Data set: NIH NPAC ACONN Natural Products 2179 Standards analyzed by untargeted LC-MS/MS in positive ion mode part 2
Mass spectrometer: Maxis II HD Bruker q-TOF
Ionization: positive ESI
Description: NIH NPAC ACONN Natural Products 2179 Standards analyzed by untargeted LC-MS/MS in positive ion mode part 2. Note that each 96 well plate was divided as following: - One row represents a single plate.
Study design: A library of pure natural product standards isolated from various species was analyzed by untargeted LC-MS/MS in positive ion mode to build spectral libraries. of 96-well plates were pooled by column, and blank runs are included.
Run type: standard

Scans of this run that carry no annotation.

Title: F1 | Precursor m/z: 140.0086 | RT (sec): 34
77.9972 ... 15%
78.9967 ... 51%
80.9923 ... 22%
88.9939 ... 23%
97.0070 ... 100%
99.0030 ... 71%
104.9578 ... 23%
110.0142 ... 20%
119.0136 ... 22%
124.9651 ... 55%

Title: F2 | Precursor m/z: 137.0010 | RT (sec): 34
77.9881 ... 40%
86.0013 ... 22%
86.9928 ... 93%
95.0078 ... 100%
95.9979 ... 66%
97.0060 ... 13%
104.0134 ... 44%
105.0020 ... 8%
116.0073 ... 11%
125.0127 ... 13%

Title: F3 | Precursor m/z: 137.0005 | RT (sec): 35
77.9875 ... 19%
78.9900 ... 8%
86.0035 ... 35%
86.9931 ... 63%
87.9984 ... 8%
95.0080 ... 100%
95.9992 ... 67%
104.0133 ... 47%
116.0066 ... 42%
125.0121 ... 16%

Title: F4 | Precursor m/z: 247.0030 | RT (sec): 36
125.0023 ... 18%
140.9955 ... 13%
143.0122 ... 50%
143.9828 ... 42%
153.8936 ... 15%
159.0072 ... 100%
168.9915 ... 30%
171.9042 ... 19%
186.9266 ... 22%
187.0035 ... 62%

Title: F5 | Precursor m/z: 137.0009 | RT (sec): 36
77.9891 ... 28%
86.0025 ... 27%
86.9924 ... 47%
87.9969 ... 8%
95.0094 ... 100%
95.9984 ... 47%
97.0058 ... 13%
104.0150 ... 32%
116.0054 ... 11%
125.0089 ... 7%

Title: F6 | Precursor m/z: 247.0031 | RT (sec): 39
125.0000 ... 27%
140.9946 ... 25%
143.0101 ... 56%
143.9827 ... 33%
159.0068 ... 100%
168.9171 ... 18%
168.9904 ... 30%
171.9045 ... 30%
186.9291 ... 60%
187.0025 ... 80%

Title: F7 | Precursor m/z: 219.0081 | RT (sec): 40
79.0208 ... 3%
97.0078 ... 3%
119.9521 ... 6%
122.9849 ... 7%
125.9703 ... 9%
140.9957 ... 9%
143.9818 ... 33%
158.9493 ... 11%
159.0074 ... 100%
160.9961 ... 4%

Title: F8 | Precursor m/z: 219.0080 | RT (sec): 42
97.0074 ... 7%
122.9836 ... 5%
125.9720 ... 7%
140.0121 ... 4%
140.9988 ... 8%
143.9319 ... 5%
143.9817 ... 31%
145.9812 ... 4%
159.0059 ... 100%
219.0114 ... 17%

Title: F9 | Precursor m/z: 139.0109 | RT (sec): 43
78.9957 ... 35%
88.9930 ... 11%
95.0111 ... 6%
97.0075 ... 100%
100.9965 ... 8%
104.9588 ... 9%
105.9643 ... 6%
118.0147 ... 8%
122.9692 ... 10%
125.9542 ... 8%

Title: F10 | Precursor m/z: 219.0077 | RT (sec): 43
97.0064 ... 16%
99.0046 ... 15%
125.9694 ... 8%
138.0103 ... 5%
140.9969 ... 20%
143.9304 ... 7%
143.9810 ... 42%
158.9531 ... 12%
159.0072 ... 100%
219.0095 ... 19%

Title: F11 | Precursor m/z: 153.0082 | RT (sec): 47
78.9953 ... 41%
79.0196 ... 11%
97.0060 ... 100%
104.9949 ... 26%
108.9873 ... 22%
110.0179 ... 16%
118.0160 ... 15%
140.9802 ... 46%
141.0160 ... 17%
141.9887 ... 10%

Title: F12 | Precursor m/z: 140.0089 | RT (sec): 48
78.9977 ... 35%
80.9921 ... 35%
97.0075 ... 100%
99.0019 ... 19%
104.9683 ... 11%
110.0086 ... 33%
113.0194 ... 8%
118.9961 ... 7%
123.9736 ... 11%
125.9700 ... 12%

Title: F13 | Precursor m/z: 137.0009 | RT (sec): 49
77.9872 ... 15%
86.0070 ... 12%
86.9925 ... 73%
87.9891 ... 11%
95.0082 ... 100%
96.0000 ... 63%
99.0037 ... 13%
104.0143 ... 30%
116.0059 ... 17%
125.0104 ... 12%

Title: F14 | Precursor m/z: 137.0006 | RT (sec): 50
77.9884 ... 33%
86.0024 ... 37%
86.9915 ... 87%
95.0092 ... 100%
95.9983 ... 62%
97.0025 ... 11%
104.0123 ... 22%
108.0126 ... 8%
116.0056 ... 35%
125.0128 ... 9%

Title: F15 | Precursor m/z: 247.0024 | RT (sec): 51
125.0003 ... 32%
140.9944 ... 24%
143.0117 ... 51%
143.9827 ... 38%
153.8941 ... 18%
159.0064 ... 100%
168.9922 ... 39%
171.9034 ... 36%
186.9275 ... 42%
187.0017 ... 74%

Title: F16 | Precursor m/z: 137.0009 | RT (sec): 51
77.9654 ... 6%
77.9855 ... 14%
86.0047 ... 13%
86.9923 ... 100%
88.0048 ... 7%
90.0014 ... 5%
95.0083 ... 97%
95.9983 ... 91%
104.0148 ... 29%
116.0072 ... 21%

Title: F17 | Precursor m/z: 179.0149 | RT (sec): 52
79.0190 ... 12%
97.0009 ... 10%
101.0028 ... 95%
110.0084 ... 14%
124.9632 ... 12%
140.0096 ... 100%
142.9750 ... 67%
143.9824 ... 14%
159.0067 ... 96%
174.9847 ... 24%

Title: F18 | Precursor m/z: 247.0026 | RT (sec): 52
125.0016 ... 27%
140.9953 ... 13%
143.0107 ... 45%
143.9835 ... 15%
159.0076 ... 100%
168.9173 ... 22%
168.9924 ... 33%
171.9023 ... 25%
186.9295 ... 40%
187.0004 ... 67%

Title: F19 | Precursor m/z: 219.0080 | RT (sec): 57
79.0205 ... 5%
97.0015 ... 6%
98.9875 ... 5%
99.0000 ... 9%
125.9743 ... 11%
140.9949 ... 21%
143.9857 ... 35%
158.9491 ... 19%
159.0066 ... 100%
201.0032 ... 5%

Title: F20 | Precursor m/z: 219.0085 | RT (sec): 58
88.0002 ... 7%
98.9989 ... 7%
122.9876 ... 12%
140.9952 ... 19%
143.9281 ... 11%
143.9855 ... 45%
158.9554 ... 20%
159.0061 ... 100%
200.9997 ... 11%
219.0109 ... 19%

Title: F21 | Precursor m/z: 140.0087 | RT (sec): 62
78.9959 ... 100%
80.0233 ... 14%
88.9925 ... 15%
97.0063 ... 99%
97.9946 ... 15%
99.0034 ... 100%
106.0117 ... 13%
123.9740 ... 32%
124.9646 ... 33%
124.9851 ... 22%

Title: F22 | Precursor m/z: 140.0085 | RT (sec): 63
78.9953 ... 100%
80.9965 ... 14%
87.9552 ... 14%
89.0566 ... 11%
97.0069 ... 86%
99.0027 ... 25%
105.0138 ... 13%
115.0547 ... 11%
120.9852 ... 10%
124.9615 ... 35%

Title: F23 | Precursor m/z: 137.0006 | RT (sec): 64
77.9873 ... 15%
86.0021 ... 33%
86.9929 ... 100%
95.0093 ... 100%
95.9992 ... 68%
100.9853 ... 13%
104.0157 ... 34%
107.0010 ... 12%
116.0042 ... 31%
120.9625 ... 14%

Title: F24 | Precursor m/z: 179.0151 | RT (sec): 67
92.0580 ... 7%
101.0031 ... 84%
110.0087 ... 7%
119.0065 ... 10%
140.0103 ... 72%
140.9963 ... 9%
142.9755 ... 36%
143.9838 ... 9%
159.0073 ... 100%
174.9852 ... 23%

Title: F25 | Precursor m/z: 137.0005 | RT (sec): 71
77.9878 ... 21%
86.0016 ... 26%
86.9931 ... 100%
87.9937 ... 13%
95.0086 ... 98%
95.9983 ... 94%
104.0160 ... 22%
109.9898 ... 16%
118.9941 ... 11%
125.0100 ... 13%

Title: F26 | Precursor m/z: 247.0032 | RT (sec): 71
140.9941 ... 10%
143.0107 ... 40%
143.9827 ... 30%
153.8910 ... 23%
159.0053 ... 100%
168.9158 ... 16%
168.9892 ... 26%
171.9045 ... 23%
186.9260 ... 38%
187.0008 ... 55%

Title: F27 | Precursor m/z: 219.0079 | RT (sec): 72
81.9980 ... 5%
97.0087 ... 6%
98.9985 ... 7%
140.9939 ... 16%
142.9754 ... 5%
143.9825 ... 52%
158.9537 ... 13%
159.0075 ... 100%
161.9914 ... 8%
219.0076 ... 14%

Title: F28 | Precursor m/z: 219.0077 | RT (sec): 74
79.9905 ... 5%
99.0045 ... 5%
122.9828 ... 14%
125.9652 ... 6%
134.9555 ... 5%
140.9951 ... 24%
143.9846 ... 43%
152.9673 ... 9%
158.9537 ... 8%
159.0069 ... 100%

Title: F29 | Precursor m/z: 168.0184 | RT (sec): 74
87.0201 ... 31%
92.9935 ... 20%
97.0094 ... 21%
100.0027 ... 57%
100.9910 ... 20%
101.9986 ... 98%
108.0161 ... 100%
109.0062 ... 53%
138.0175 ... 48%
138.9904 ... 25%

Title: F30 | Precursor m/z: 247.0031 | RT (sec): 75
124.9999 ... 17%
143.0125 ... 40%
143.9823 ... 34%
153.8944 ... 16%
159.0054 ... 100%
168.9180 ... 22%
168.9890 ... 30%
171.9045 ... 20%
186.9280 ... 51%
187.0004 ... 71%

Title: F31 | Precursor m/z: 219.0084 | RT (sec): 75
79.0199 ... 9%
97.0079 ... 12%
99.0016 ... 18%
125.9735 ... 13%
142.9741 ... 8%
143.9815 ... 57%
158.9533 ... 17%
159.0060 ... 100%
161.9920 ... 16%
219.0082 ... 12%

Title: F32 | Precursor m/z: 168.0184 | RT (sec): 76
91.9837 ... 23%
100.0004 ... 100%
101.0056 ... 21%
101.9973 ... 98%
102.9693 ... 23%
108.0156 ... 66%
109.0069 ... 47%
110.0100 ... 23%
111.0042 ... 21%
138.0177 ... 74%

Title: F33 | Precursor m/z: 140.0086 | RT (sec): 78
78.0132 ... 13%
78.9956 ... 21%
79.0102 ... 17%
97.0073 ... 100%
99.0043 ... 68%
104.9957 ... 23%
109.9769 ... 16%
124.9641 ... 24%
125.9689 ... 31%
131.9929 ... 12%

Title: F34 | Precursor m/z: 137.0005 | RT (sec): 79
76.9984 ... 12%
77.9865 ... 20%
78.9892 ... 8%
86.0032 ... 39%
86.9924 ... 100%
95.0093 ... 96%
95.9992 ... 59%
97.0037 ... 9%
104.0123 ... 33%
116.0042 ... 19%

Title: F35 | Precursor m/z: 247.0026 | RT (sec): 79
90.9033 ... 16%
140.9964 ... 19%
143.0122 ... 42%
143.9819 ... 32%
159.0059 ... 100%
168.9169 ... 24%
168.9909 ... 19%
171.9034 ... 17%
186.9277 ... 30%
187.0012 ... 51%

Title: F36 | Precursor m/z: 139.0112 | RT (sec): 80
78.9949 ... 24%
88.9927 ... 11%
90.9792 ... 7%
97.0064 ... 100%
99.0077 ... 16%
100.9914 ... 10%
104.0127 ... 9%
104.9571 ... 11%
122.9697 ... 17%
123.9821 ... 10%

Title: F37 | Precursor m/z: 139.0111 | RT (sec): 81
78.9960 ... 46%
79.0211 ... 13%
88.9897 ... 6%
95.9977 ... 5%
97.0073 ... 100%
104.9634 ... 11%
106.0023 ... 6%
109.0103 ... 7%
115.0157 ... 11%
122.9660 ... 7%

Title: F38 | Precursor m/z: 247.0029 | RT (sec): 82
125.0014 ... 23%
140.9970 ... 18%
143.0117 ... 45%
143.9825 ... 33%
159.0066 ... 100%
168.9171 ... 20%
168.9905 ... 27%
186.9268 ... 29%
186.9989 ... 39%
189.9125 ... 18%

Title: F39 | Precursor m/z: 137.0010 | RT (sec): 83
76.9963 ... 21%
77.9879 ... 31%
86.0029 ... 51%
86.9921 ... 100%
95.0089 ... 100%
95.9973 ... 92%
97.0020 ... 34%
104.0128 ... 59%
116.0050 ... 54%
125.0098 ... 11%

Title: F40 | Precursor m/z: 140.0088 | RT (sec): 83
78.9972 ... 29%
96.9637 ... 11%
97.0069 ... 100%
99.0016 ... 54%
101.0023 ... 19%
106.9754 ... 19%
110.0113 ... 23%
120.0216 ... 22%
122.9719 ... 15%
124.9670 ... 20%

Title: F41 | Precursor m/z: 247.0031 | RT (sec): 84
125.0007 ... 16%
140.9962 ... 27%
143.0123 ... 47%
143.9821 ... 49%
153.8937 ... 33%
159.0066 ... 100%
168.9176 ... 18%
171.9041 ... 41%
186.9278 ... 27%
187.0019 ... 79%

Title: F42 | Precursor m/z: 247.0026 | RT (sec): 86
125.0008 ... 35%
140.9970 ... 22%
143.0119 ... 48%
143.9836 ... 33%
159.0071 ... 100%
168.9170 ... 22%
168.9902 ... 34%
171.9034 ... 23%
186.9286 ... 27%
187.0012 ... 67%

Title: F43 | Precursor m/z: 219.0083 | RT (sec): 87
125.9750 ... 18%
134.9550 ... 5%
140.9931 ... 12%
143.9827 ... 66%
157.0110 ... 12%
158.9540 ... 7%
159.0052 ... 100%
161.9953 ... 7%
200.9978 ... 5%
219.0101 ... 10%

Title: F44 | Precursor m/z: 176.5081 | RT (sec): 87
76.9973 ... 5%
77.9884 ... 5%
86.0028 ... 37%
86.9938 ... 13%
95.0086 ... 100%
96.0019 ... 14%
104.0137 ... 42%
116.0051 ... 39%
125.0100 ... 18%
146.0072 ... 17%

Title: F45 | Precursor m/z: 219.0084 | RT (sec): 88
79.0202 ... 4%
107.9486 ... 4%
122.9788 ... 4%
125.9720 ... 10%
138.9984 ... 8%
143.9273 ... 4%
143.9831 ... 26%
158.9536 ... 16%
159.0069 ... 100%
219.0093 ... 8%

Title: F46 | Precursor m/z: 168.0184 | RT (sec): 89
91.9858 ... 22%
100.0022 ... 100%
101.0069 ... 52%
101.9982 ... 63%
102.9681 ... 19%
108.0158 ... 94%
109.0020 ... 26%
111.0027 ... 43%
138.0181 ... 47%
155.0222 ... 21%

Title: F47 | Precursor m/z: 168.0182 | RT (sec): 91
92.9928 ... 30%
95.0179 ... 17%
100.0004 ... 90%
101.0027 ... 36%
101.9977 ... 82%
108.0169 ... 100%
109.0053 ... 32%
110.0135 ... 18%
111.0033 ... 18%
138.0182 ... 29%

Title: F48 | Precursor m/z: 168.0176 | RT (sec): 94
88.0092 ... 10%
92.9917 ... 19%
100.0001 ... 61%
101.0079 ... 10%
101.9990 ... 38%
108.0154 ... 100%
109.0068 ... 35%
111.0027 ... 23%
120.9782 ... 10%
138.0179 ... 27%

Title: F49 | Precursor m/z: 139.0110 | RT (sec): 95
78.9958 ... 16%
79.0221 ... 16%
88.9900 ... 16%
96.9845 ... 7%
97.0072 ... 100%
104.9566 ... 13%
106.0087 ... 9%
109.0074 ... 7%
120.9897 ... 17%
122.9692 ... 22%

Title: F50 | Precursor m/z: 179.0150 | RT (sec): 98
91.0542 ... 10%
101.0028 ... 58%
134.9580 ... 17%
140.0106 ... 76%
142.9745 ... 49%
143.9819 ... 12%
152.9671 ... 10%
159.0070 ... 100%
174.9880 ... 11%
175.9828 ... 11%

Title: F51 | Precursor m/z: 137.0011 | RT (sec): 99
77.9846 ... 12%
86.0052 ... 28%
86.9928 ... 100%
87.9965 ... 12%
95.0101 ... 97%
96.0011 ... 62%
104.0141 ... 41%
107.0012 ... 30%
116.0063 ... 34%
125.0119 ... 26%

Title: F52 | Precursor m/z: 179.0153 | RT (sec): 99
91.0528 ... 23%
92.0586 ... 11%
98.9999 ... 13%
101.0030 ... 100%
110.0088 ... 18%
124.9640 ... 15%
134.9586 ... 16%
140.0092 ... 79%
142.9769 ... 41%
159.0058 ... 95%

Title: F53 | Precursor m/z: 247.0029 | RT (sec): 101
90.9026 ... 18%
143.0112 ... 70%
143.9818 ... 30%
153.8940 ... 22%
159.0063 ... 100%
168.9180 ... 33%
168.9910 ... 23%
171.9053 ... 23%
186.9278 ... 48%
187.0023 ... 81%

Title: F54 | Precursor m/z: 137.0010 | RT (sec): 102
76.9959 ... 9%
77.9872 ... 24%
84.8720 ... 8%
86.0046 ... 20%
86.9908 ... 100%
95.0079 ... 96%
95.9993 ... 75%
97.0042 ... 19%
104.0143 ... 56%
116.0071 ... 9%

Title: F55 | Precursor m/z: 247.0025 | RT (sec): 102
124.9998 ... 30%
143.0123 ... 42%
143.9825 ... 41%
153.8923 ... 21%
159.0061 ... 100%
168.9169 ... 24%
168.9919 ... 34%
171.9035 ... 43%
186.9261 ... 50%
187.0033 ... 42%

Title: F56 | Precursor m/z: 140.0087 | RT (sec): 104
78.9974 ... 28%
80.9941 ... 16%
88.0006 ... 9%
97.0053 ... 100%
99.0024 ... 37%
106.9651 ... 11%
117.0112 ... 16%
122.9506 ... 11%
123.9787 ... 10%
124.9696 ... 23%

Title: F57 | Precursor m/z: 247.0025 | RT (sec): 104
140.9966 ... 21%
143.0111 ... 45%
143.9831 ... 34%
153.8925 ... 50%
159.0073 ... 97%
168.9175 ... 47%
168.9920 ... 41%
171.9045 ... 35%
186.9295 ... 58%
187.0016 ... 100%

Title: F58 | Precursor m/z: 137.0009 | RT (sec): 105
77.9871 ... 10%
86.0026 ... 28%
86.9931 ... 100%
87.9288 ... 29%
87.9923 ... 9%
95.0089 ... 98%
95.9979 ... 65%
97.0054 ... 15%
104.0155 ... 19%
116.0053 ... 49%

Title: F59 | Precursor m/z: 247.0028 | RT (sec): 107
124.9998 ... 26%
140.9958 ... 23%
143.0126 ... 48%
143.9834 ... 38%
153.8931 ... 30%
159.0068 ... 100%
168.9902 ... 42%
171.9044 ... 35%
186.9287 ... 45%
187.0008 ... 43%

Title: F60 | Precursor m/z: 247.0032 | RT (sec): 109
140.9959 ... 15%
143.0103 ... 25%
143.9831 ... 23%
153.8928 ... 13%
159.0058 ... 100%
168.9163 ... 21%
168.9906 ... 26%
171.9050 ... 44%
186.9280 ... 37%
187.0004 ... 42%

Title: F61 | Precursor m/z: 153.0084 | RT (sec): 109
78.9961 ... 50%
97.0073 ... 100%
101.0135 ... 16%
104.9944 ... 23%
108.9887 ... 24%
109.0112 ... 22%
123.0088 ... 24%
138.9993 ... 19%
140.9792 ... 28%
141.0141 ... 36%

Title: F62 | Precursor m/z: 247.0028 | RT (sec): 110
125.0001 ... 25%
143.0108 ... 48%
143.9833 ... 58%
153.8933 ... 36%
159.0066 ... 100%
168.9183 ... 27%
168.9927 ... 36%
171.9041 ... 53%
186.9267 ... 57%
187.0020 ... 92%

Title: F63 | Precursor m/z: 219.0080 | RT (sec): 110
80.0086 ... 9%
97.0088 ... 15%
103.0607 ... 7%
122.9823 ... 14%
134.9583 ... 8%
140.9956 ... 29%
143.9832 ... 74%
152.9699 ... 16%
159.0062 ... 100%
219.0087 ... 8%

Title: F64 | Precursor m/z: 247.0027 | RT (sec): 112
90.9018 ... 26%
140.9945 ... 18%
143.0120 ... 49%
143.9826 ... 26%
153.8933 ... 23%
159.0067 ... 100%
168.9923 ... 27%
171.9036 ... 36%
186.9275 ... 49%
187.0001 ... 75%

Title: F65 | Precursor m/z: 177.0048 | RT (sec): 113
86.0024 ... 31%
95.0088 ... 100%
96.0047 ... 28%
97.0047 ... 18%
104.0145 ... 49%
108.9958 ... 11%
116.0053 ... 29%
117.0039 ... 29%
125.0106 ... 15%
147.0050 ... 11%

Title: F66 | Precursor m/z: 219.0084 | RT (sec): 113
97.0059 ... 12%
99.0042 ... 8%
140.9950 ... 21%
143.9283 ... 6%
143.9819 ... 32%
158.9531 ... 15%
159.0049 ... 100%
161.0021 ... 10%
201.0148 ... 4%
219.0115 ... 6%

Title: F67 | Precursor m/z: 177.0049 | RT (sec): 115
86.0027 ... 40%
86.9953 ... 23%
95.0086 ... 100%
96.0051 ... 40%
104.0136 ... 55%
105.0125 ... 21%
116.0056 ... 30%
117.0017 ... 15%
117.9991 ... 17%
125.0099 ... 16%

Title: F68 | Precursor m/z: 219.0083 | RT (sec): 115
97.0075 ... 10%
98.9965 ... 6%
125.9750 ... 9%
134.9572 ... 6%
140.9958 ... 15%
143.9818 ... 55%
145.9803 ... 6%
159.0068 ... 100%
200.9976 ... 7%
219.0101 ... 16%

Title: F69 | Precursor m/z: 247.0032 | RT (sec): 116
90.9037 ... 28%
140.9974 ... 22%
143.0116 ... 63%
143.9811 ... 29%
153.8933 ... 45%
159.0059 ... 100%
168.9913 ... 21%
171.9047 ... 35%
186.9285 ... 74%
187.0016 ... 57%

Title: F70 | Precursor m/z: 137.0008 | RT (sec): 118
76.9979 ... 16%
77.9875 ... 14%
86.0026 ... 25%
86.9921 ... 66%
87.9999 ... 9%
95.0087 ... 100%
95.9978 ... 52%
104.0143 ... 55%
116.0052 ... 7%
125.0107 ... 11%

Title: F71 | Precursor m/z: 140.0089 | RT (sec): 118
79.0213 ... 11%
80.9907 ... 13%
88.9902 ... 11%
92.9853 ... 10%
97.0055 ... 100%
98.0181 ... 13%
99.0023 ... 39%
117.0140 ... 11%
119.0127 ... 11%
137.0409 ... 13%

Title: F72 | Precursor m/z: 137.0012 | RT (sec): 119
77.9880 ... 38%
86.0016 ... 19%
86.9927 ... 49%
87.9985 ... 15%
95.0086 ... 100%
95.9980 ... 73%
104.0142 ... 68%
116.0032 ... 19%
120.9610 ... 14%
125.0097 ... 15%

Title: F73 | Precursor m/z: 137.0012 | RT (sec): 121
77.9854 ... 33%
86.9925 ... 61%
87.9273 ... 13%
95.0085 ... 100%
95.9985 ... 74%
99.0042 ... 13%
104.0129 ... 74%
106.9992 ... 16%
116.0055 ... 14%
125.0114 ... 18%

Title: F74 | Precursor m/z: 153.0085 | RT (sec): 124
78.9960 ... 45%
97.0076 ... 100%
101.0136 ... 33%
106.9703 ... 18%
108.9896 ... 19%
110.0186 ... 16%
118.0163 ... 21%
123.0084 ... 39%
140.9789 ... 24%
141.0169 ... 52%

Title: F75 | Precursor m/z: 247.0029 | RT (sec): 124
140.9948 ... 26%
143.0123 ... 63%
143.9810 ... 31%
153.8925 ... 34%
159.0064 ... 100%
168.9171 ... 25%
168.9903 ... 46%
171.9049 ... 37%
186.9276 ... 79%
187.0019 ... 66%

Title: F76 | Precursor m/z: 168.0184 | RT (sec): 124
100.0003 ... 93%
101.9985 ... 91%
108.0163 ... 100%
109.0055 ... 34%
110.0086 ... 33%
111.0014 ... 23%
120.9797 ... 22%
138.0187 ... 34%
138.9917 ... 24%
151.9959 ... 20%

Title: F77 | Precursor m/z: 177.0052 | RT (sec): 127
86.0027 ... 26%
86.9939 ... 16%
95.0084 ... 100%
96.0048 ... 27%
104.0132 ... 42%
105.0127 ... 17%
116.0048 ... 24%
117.0050 ... 17%
118.0002 ... 16%
125.0115 ... 13%

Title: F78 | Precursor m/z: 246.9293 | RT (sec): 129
90.9029 ... 16%
140.9967 ... 25%
143.0112 ... 53%
143.9838 ... 30%
153.8945 ... 23%
159.0067 ... 100%
168.9178 ... 30%
171.9040 ... 41%
186.9273 ... 51%
187.0018 ... 48%

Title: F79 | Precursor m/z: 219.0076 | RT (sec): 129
97.0083 ... 6%
99.0048 ... 14%
125.9740 ... 5%
134.9542 ... 5%
140.9957 ... 26%
143.9823 ... 46%
157.0132 ... 5%
158.9548 ... 10%
159.0063 ... 100%
219.0065 ... 18%

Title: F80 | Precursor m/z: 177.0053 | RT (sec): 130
86.0030 ... 45%
86.9981 ... 13%
95.0085 ... 100%
96.0047 ... 35%
104.0137 ... 37%
105.0129 ... 13%
116.0052 ... 41%
117.0034 ... 23%
117.9999 ... 12%
125.0105 ... 25%

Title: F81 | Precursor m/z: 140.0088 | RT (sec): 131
78.9965 ... 44%
80.9911 ... 46%
81.0156 ... 12%
90.9896 ... 17%
95.9992 ... 16%
97.0062 ... 100%
99.0024 ... 100%
110.0077 ... 16%
124.9660 ... 43%
129.9666 ... 23%

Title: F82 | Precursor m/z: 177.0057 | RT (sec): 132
86.0033 ... 56%
86.9956 ... 22%
87.9936 ... 10%
95.0083 ... 100%
96.0055 ... 45%
104.0145 ... 61%
108.9941 ... 9%
116.0052 ... 28%
117.0014 ... 15%
125.0099 ... 16%

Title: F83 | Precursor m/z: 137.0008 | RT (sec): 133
76.9975 ... 12%
86.0039 ... 12%
86.9915 ... 79%
87.9273 ... 12%
95.0081 ... 100%
95.9795 ... 7%
95.9994 ... 52%
97.0033 ... 11%
104.0151 ... 37%
116.0042 ... 20%

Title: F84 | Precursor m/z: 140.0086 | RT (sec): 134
78.9601 ... 53%
78.9967 ... 91%
80.9911 ... 78%
88.9895 ... 61%
90.9889 ... 27%
97.0068 ... 60%
99.0026 ... 100%
110.0114 ... 61%
122.9847 ... 42%
124.9911 ... 30%

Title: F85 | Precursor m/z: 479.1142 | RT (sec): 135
213.0555 ... 4%
239.0316 ... 9%
241.0493 ... 3%
271.0596 ... 8%
284.0311 ... 5%
299.0553 ... 100%
300.0582 ... 13%
317.0661 ... 15%
318.0683 ... 3%
401.0838 ... 8%

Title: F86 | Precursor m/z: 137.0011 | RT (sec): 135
77.0790 ... 6%
85.9905 ... 7%
86.0036 ... 11%
86.9917 ... 45%
95.0085 ... 100%
96.0005 ... 42%
97.0047 ... 9%
104.0137 ... 31%
116.0061 ... 19%
125.0119 ... 8%

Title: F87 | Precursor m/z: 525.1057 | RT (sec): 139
79.0200 ... 32%
91.0538 ... 9%
119.0490 ... 42%
147.0437 ... 100%
148.0463 ... 8%
165.0559 ... 8%
175.0390 ... 67%
193.0500 ... 25%
194.0521 ... 4%
267.0322 ... 12%

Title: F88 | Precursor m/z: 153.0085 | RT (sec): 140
79.0211 ... 23%
97.0069 ... 100%
101.0134 ... 39%
104.9947 ... 24%
106.9721 ... 25%
110.0181 ... 27%
118.0155 ... 40%
123.0095 ... 37%
140.9801 ... 37%
141.0169 ... 39%

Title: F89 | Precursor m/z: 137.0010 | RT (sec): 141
77.9875 ... 10%
86.0005 ... 29%
86.9934 ... 76%
95.0088 ... 96%
95.9995 ... 100%
96.9988 ... 14%
104.0142 ... 45%
105.0072 ... 13%
116.0064 ... 31%
116.9946 ... 12%

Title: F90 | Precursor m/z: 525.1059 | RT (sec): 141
79.0195 ... 11%
91.0559 ... 11%
119.0495 ... 54%
147.0446 ... 100%
152.9477 ... 9%
165.0541 ... 9%
175.0397 ... 54%
176.0410 ... 7%
193.0503 ... 28%
267.0314 ... 17%

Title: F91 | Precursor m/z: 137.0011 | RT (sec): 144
73.9815 ... 8%
77.9895 ... 13%
86.0028 ... 33%
86.9928 ... 83%
95.0086 ... 100%
95.9986 ... 79%
97.0049 ... 7%
104.0128 ... 41%
107.9900 ... 7%
116.0040 ... 7%

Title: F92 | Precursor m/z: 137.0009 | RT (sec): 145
77.9875 ... 36%
86.0031 ... 21%
86.9929 ... 63%
87.9294 ... 9%
95.0099 ... 100%
95.9980 ... 91%
96.9999 ... 14%
99.0042 ... 9%
104.0143 ... 80%
116.0066 ... 13%

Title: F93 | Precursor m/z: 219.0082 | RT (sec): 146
97.0083 ... 8%
99.0039 ... 9%
122.9886 ... 7%
134.9568 ... 9%
140.9964 ... 25%
143.9832 ... 35%
145.9817 ... 8%
157.0105 ... 6%
158.9533 ... 7%
159.0067 ... 100%

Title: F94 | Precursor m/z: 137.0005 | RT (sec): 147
77.9874 ... 22%
86.0025 ... 31%
86.9911 ... 84%
87.9280 ... 10%
95.0072 ... 51%
95.9980 ... 100%
96.9875 ... 7%
97.0060 ... 7%
104.0145 ... 64%
116.0043 ... 14%

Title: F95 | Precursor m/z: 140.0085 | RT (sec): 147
78.9970 ... 94%
80.9931 ... 34%
93.9471 ... 13%
97.0065 ... 78%
99.0021 ... 100%
101.9911 ... 13%
106.9540 ... 14%
117.0125 ... 20%
124.9630 ... 22%
134.9599 ... 28%

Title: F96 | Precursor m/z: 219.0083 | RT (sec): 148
81.0158 ... 5%
99.0067 ... 5%
122.9893 ... 7%
129.0656 ... 5%
135.9688 ... 5%
140.9949 ... 16%
143.9301 ... 9%
143.9840 ... 29%
159.0063 ... 100%
219.0098 ... 19%

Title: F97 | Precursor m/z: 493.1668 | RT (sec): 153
133.0642 ... 52%
165.0570 ... 28%
175.1135 ... 17%
185.0987 ... 19%
343.1168 ... 100%
344.1284 ... 19%
355.1191 ... 25%
361.1305 ... 34%
373.1288 ... 53%
433.1516 ... 41%

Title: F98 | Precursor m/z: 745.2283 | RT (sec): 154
79.0200 ... 14%
83.0482 ... 5%
109.0280 ... 6%
129.0538 ... 10%
163.0390 ... 100%
164.0421 ... 15%
165.0549 ... 7%
207.0701 ... 3%
367.0992 ... 10%
368.1054 ... 3%

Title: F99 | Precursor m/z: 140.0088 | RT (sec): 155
76.9620 ... 14%
78.9941 ... 35%
80.9916 ... 31%
93.9759 ... 14%
97.0050 ... 100%
98.9781 ... 15%
99.0004 ... 36%
110.0103 ... 25%
118.0135 ... 13%
124.9660 ... 35%

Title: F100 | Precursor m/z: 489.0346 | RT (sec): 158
254.9960 ... 5%
273.0062 ... 12%
291.0182 ... 34%
309.0287 ... 100%
310.0311 ... 9%
333.0106 ... 6%
351.0219 ... 61%
352.0262 ... 6%
369.0323 ... 42%
411.0249 ... 10%

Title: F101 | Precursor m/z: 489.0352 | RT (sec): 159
254.9957 ... 5%
273.0065 ... 11%
291.0172 ... 32%
309.0283 ... 100%
310.0318 ... 11%
333.0114 ... 7%
351.0214 ... 56%
352.0234 ... 7%
369.0319 ... 38%
411.0258 ... 11%

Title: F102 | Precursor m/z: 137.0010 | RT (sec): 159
78.0152 ... 9%
86.0012 ... 29%
86.9907 ... 42%
87.9298 ... 12%
87.9991 ... 15%
95.0078 ... 72%
95.9979 ... 100%
97.0040 ... 14%
104.0138 ... 45%
116.0045 ... 31%

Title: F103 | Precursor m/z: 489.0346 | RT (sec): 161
254.9966 ... 5%
273.0073 ... 13%
291.0174 ... 34%
309.0277 ... 100%
310.0311 ... 11%
333.0121 ... 8%
351.0205 ... 61%
352.0236 ... 6%
369.0323 ... 41%
411.0253 ... 10%

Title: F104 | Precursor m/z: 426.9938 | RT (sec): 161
244.9896 ... 17%
258.9683 ... 20%
260.9859 ... 16%
276.9796 ... 10%
288.9818 ... 30%
306.9890 ... 86%
307.9958 ... 13%
348.9829 ... 100%
349.9889 ... 16%
366.9930 ... 79%

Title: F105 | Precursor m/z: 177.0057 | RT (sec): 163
86.0030 ... 35%
86.9968 ... 14%
95.0085 ... 100%
96.0057 ... 32%
104.0144 ... 63%
105.0118 ... 15%
116.0055 ... 25%
117.0036 ... 11%
125.0103 ... 12%
147.0045 ... 12%

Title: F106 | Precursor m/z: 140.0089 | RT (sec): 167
80.9931 ... 28%
88.9949 ... 23%
95.0081 ... 22%
97.0062 ... 79%
99.0021 ... 55%
111.0009 ... 22%
117.0132 ... 25%
124.9641 ... 100%
125.0057 ... 34%
127.9558 ... 37%

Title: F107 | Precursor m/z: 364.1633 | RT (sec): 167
220.0996 ... 10%
221.0721 ... 19%
236.0944 ... 100%
237.0952 ... 16%
251.1186 ... 81%
252.1214 ... 8%
269.1285 ... 10%
279.1149 ... 8%
297.1235 ... 13%
364.1677 ... 37%

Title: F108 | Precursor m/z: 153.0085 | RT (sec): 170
78.9973 ... 27%
97.0068 ... 100%
101.0127 ... 30%
104.9901 ... 21%
110.0184 ... 26%
118.0179 ... 26%
123.0090 ... 56%
140.9793 ... 44%
141.0141 ... 27%
141.9882 ... 31%

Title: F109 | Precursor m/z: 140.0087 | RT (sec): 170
78.9979 ... 17%
88.9920 ... 17%
97.0069 ... 100%
97.0276 ... 28%
99.0024 ... 46%
101.9926 ... 14%
102.9842 ... 12%
119.0135 ... 12%
124.9655 ... 35%
126.9801 ... 11%

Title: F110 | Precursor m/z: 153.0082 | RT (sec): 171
78.9966 ... 40%
79.0202 ... 21%
97.0076 ... 100%
101.0138 ... 21%
108.9893 ... 24%
109.0112 ... 14%
123.0099 ... 35%
138.9994 ... 11%
140.9790 ... 18%
141.0175 ... 18%

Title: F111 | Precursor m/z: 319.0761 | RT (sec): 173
84.9592 ... 100%
161.0119 ... 29%
162.9727 ... 43%
179.0354 ... 25%
180.9847 ... 57%
181.0377 ... 37%
198.9931 ... 47%
223.0313 ... 32%
240.9884 ... 22%
241.0390 ... 23%

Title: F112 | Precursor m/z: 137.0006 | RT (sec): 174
76.9973 ... 12%
77.9863 ... 14%
86.0024 ... 10%
86.9935 ... 50%
94.9936 ... 14%
95.0096 ... 100%
95.9988 ... 42%
97.0015 ... 11%
104.0147 ... 46%
116.0052 ... 24%

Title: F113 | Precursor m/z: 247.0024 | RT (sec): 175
125.0006 ... 30%
140.9960 ... 23%
143.0124 ... 45%
143.9831 ... 40%
153.8967 ... 19%
159.0051 ... 100%
168.9924 ... 48%
171.9045 ... 17%
186.9268 ... 30%
187.0014 ... 71%

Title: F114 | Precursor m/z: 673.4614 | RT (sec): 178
105.0704 ... 27%
119.0834 ... 21%
145.1006 ... 30%
173.1322 ... 22%
253.1953 ... 76%
265.1950 ... 43%
271.2040 ... 32%
283.2048 ... 100%
301.2177 ... 91%
319.2254 ... 33%

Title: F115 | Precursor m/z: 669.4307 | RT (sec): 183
105.0696 ... 16%
147.1163 ... 10%
157.0987 ... 10%
253.1937 ... 9%
269.1894 ... 9%
281.1899 ... 41%
282.1947 ... 13%
299.2012 ... 100%
300.2060 ... 15%
317.2113 ... 71%

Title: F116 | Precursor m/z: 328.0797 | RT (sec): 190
98.9748 ... 96%
103.0561 ... 20%
116.9853 ... 100%
134.9972 ... 30%
145.0650 ... 26%
153.0050 ... 25%
176.9884 ... 40%
195.0002 ... 69%
213.0151 ... 30%
287.1273 ... 19%

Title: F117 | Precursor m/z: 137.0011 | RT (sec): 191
76.9963 ... 10%
77.9864 ... 38%
86.0006 ... 21%
86.9927 ... 85%
95.0088 ... 100%
95.9973 ... 91%
96.9976 ... 18%
104.0136 ... 71%
106.9996 ... 8%
125.0097 ... 19%

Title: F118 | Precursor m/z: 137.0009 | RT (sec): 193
77.9872 ... 14%
79.0191 ... 5%
85.9994 ... 6%
86.9927 ... 55%
95.0090 ... 100%
95.9982 ... 38%
97.0008 ... 11%
104.0145 ... 75%
116.0058 ... 17%
116.9949 ... 6%
